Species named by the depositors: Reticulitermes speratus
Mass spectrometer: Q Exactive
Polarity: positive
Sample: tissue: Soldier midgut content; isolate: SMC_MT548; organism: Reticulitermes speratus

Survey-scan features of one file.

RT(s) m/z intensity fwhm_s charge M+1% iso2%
2919 878.8184 2.6e6 9 1 64 19
2919 925.7632 1.6e6 9 1 67 28
2919 909.7890 5.5e5 9 1 63 21
2927 930.8498 4.5e5 19 1 66 19
2927 951.7790 1.2e5 10 1 48 25
2931 892.8338 1.7e5 11 1 78 22
2931 918.8498 1.6e5 11 1 67 29
2936 413.2663 1.4e5 288 - - -
2963 906.8495 6.8e5 9 1 63 20
2963 932.8656 2.8e5 9 1 56 22
2963 927.7793 1.7e5 9 1 74 26
3191 419.3156 5.9e5 428 - - -
3193 329.0050 2.8e5 1630 - - -
3200 420.3191 1.6e5 340 - - -
3292 269.2111 1.5e5 766 - - -
3375 360.9902 2.4e5 15 - - -
3381 573.9005 2.3e6 379 1 21 -
3381 571.9052 4.5e5 264 - - -
3387 340.0634 1.4e5 416 1 17 -
3414 379.0137 8.7e5 397 - - -
3414 633.9581 3.2e5 167 - - -
3416 327.0779 1.2e5 893 - - -
3418 354.1153 2.0e5 462 - - -
3425 377.0184 1.3e5 348 - - -
3465 294.1488 4.3e5 515 - - -
3465 275.1178 4.2e5 604 - - -
3465 362.9909 2.5e5 486 - - -
3465 554.8694 1.3e5 165 - - -
3465 228.1959 1.2e5 875 - - -
3471 280.0967 4.8e5 536 - - -
3482 513.0903 1.3e5 392 - - -
3484 575.9045 1.4e5 249 - - -
3496 530.8697 2.4e5 245 - - -
3496 243.0193 1.6e5 442 - - -
3498 513.8431 4.9e5 316 1 18 5
3498 220.0393 1.9e5 432 - - -
3498 380.0162 1.4e5 323 1 18 -
3500 393.0656 3.8e5 378 - - -
3502 261.0658 3.1e5 563 - - -
3504 415.1757 1.7e5 464 - - -
3519 372.1261 1.6e5 411 - - -
3566 262.0503 2.7e5 427 - - -
